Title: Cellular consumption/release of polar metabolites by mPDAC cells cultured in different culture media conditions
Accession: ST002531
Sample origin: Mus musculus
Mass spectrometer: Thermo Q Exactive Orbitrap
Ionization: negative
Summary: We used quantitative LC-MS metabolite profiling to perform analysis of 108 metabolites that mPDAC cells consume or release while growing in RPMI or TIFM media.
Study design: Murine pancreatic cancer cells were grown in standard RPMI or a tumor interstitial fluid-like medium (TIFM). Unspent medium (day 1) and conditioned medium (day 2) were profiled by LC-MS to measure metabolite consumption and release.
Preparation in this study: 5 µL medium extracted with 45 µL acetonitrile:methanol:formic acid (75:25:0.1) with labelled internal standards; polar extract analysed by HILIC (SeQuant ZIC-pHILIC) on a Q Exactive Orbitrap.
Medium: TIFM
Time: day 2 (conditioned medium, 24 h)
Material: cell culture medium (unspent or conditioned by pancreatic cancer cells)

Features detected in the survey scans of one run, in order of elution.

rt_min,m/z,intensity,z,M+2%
7.27,159.547,3.4e4,-,-
7.27,270.891,3.3e4,-,-
7.29,224.025,1.2e5,-,-
7.29,128.054,7.0e4,-,-
7.29,366.987,2.4e4,-,-
7.31,128.025,7.0e4,-,-
7.31,91.001,5.3e4,-,-
7.31,133.993,4.3e4,-,-
7.31,230.968,4.1e4,-,-
7.31,141.987,4.0e4,-,-
7.31,553.744,3.5e4,-,-
7.31,179.059,3.0e4,-,-
7.31,159.428,2.8e4,-,-
7.31,865.162,2.3e4,-,-
7.31,107.017,2.0e4,-,-
7.33,384.998,1.3e5,-,-
7.33,228.972,5.9e4,-,-
7.33,201.041,4.3e4,-,-
7.33,244.962,3.2e4,-,-
7.33,334.987,2.3e4,-,-
7.35,91.008,3.0e4,-,-
7.35,91.013,2.6e4,-,-
7.35,133.925,2.0e4,-,-
7.37,163.083,5.4e4,-,-
7.37,190.957,4.9e4,-,-
7.37,124.008,2.7e4,-,-
7.39,84.991,1.6e5,-,-
7.39,80.975,3.2e4,-,-
7.39,326.911,3.2e4,-,-
7.39,193.301,2.0e4,-,-
7.41,112.986,1.3e5,-,-
7.41,361.041,9.9e4,-,-
7.41,194.098,6.4e4,-,-
7.41,219.965,4.7e4,-,-
7.41,152.979,2.5e4,-,-
7.41,253.886,2.2e4,-,-
7.41,208.030,2.2e4,-,-
7.43,149.048,2.2e5,-,-
7.43,88.005,1.3e5,-,-
7.43,151.064,6.2e4,-,-
7.43,278.932,4.7e4,-,-
7.43,136.041,4.2e4,-,-
7.43,128.981,3.8e4,-,-
7.43,220.962,3.2e4,-,-
7.43,125.901,2.1e4,-,-
7.43,395.976,2.0e4,-,-
7.45,317.998,1.3e5,1,-
7.45,126.021,6.4e4,-,-
7.45,323.015,5.9e4,-,-
7.45,256.088,5.7e4,-,-
7.45,159.060,3.7e4,-,-
7.45,114.021,2.9e4,-,-
7.45,91.012,2.3e4,-,-
7.45,182.059,2.1e4,-,-
7.45,137.025,2.0e4,-,-
7.47,119.036,1.9e5,-,-
7.47,137.037,9.5e4,-,-
7.47,320.014,6.0e4,-,-
7.47,176.004,5.1e4,-,-
7.47,150.964,2.8e4,-,-
7.47,200.954,2.8e4,-,-
7.47,139.016,2.7e4,-,-
7.47,104.027,2.6e4,-,-
7.47,252.057,2.1e4,-,-
7.47,334.962,2.0e4,-,-
7.49,273.885,9.8e4,-,-
7.49,102.020,6.4e4,-,-
7.49,286.914,4.1e4,-,-
7.49,330.864,2.9e4,-,-
7.49,252.094,2.7e4,-,-
7.49,143.072,2.1e4,-,-
7.49,428.841,2.1e4,-,-
7.51,124.992,1.7e5,-,-
7.51,350.864,1.0e5,1,20
7.51,336.901,1.0e5,-,-
7.51,298.959,7.5e4,-,-
7.51,414.879,3.5e4,-,-
7.51,362.061,3.4e4,-,-
7.51,189.042,3.1e4,-,-
7.51,150.043,2.6e4,-,-
7.51,553.700,2.3e4,-,-
7.51,338.898,2.1e4,-,-
7.51,176.896,2.1e4,-,-
7.53,254.884,1.3e5,-,-
7.53,411.093,8.7e4,1,-
7.53,161.068,6.1e4,-,-
7.53,137.987,4.0e4,-,-
7.53,311.904,3.7e4,-,-
7.53,433.045,3.3e4,-,-
7.53,179.086,3.2e4,-,-
7.53,243.064,2.9e4,-,-
7.55,208.936,1.7e5,-,-
7.55,252.886,1.2e5,-,-
7.55,259.078,9.2e4,-,-
7.55,173.083,7.6e4,-,-
7.55,277.966,6.3e4,-,-
7.55,127.949,4.8e4,-,-
7.55,233.976,3.1e4,-,-
7.55,142.918,2.8e4,-,-
7.55,335.905,2.7e4,-,-
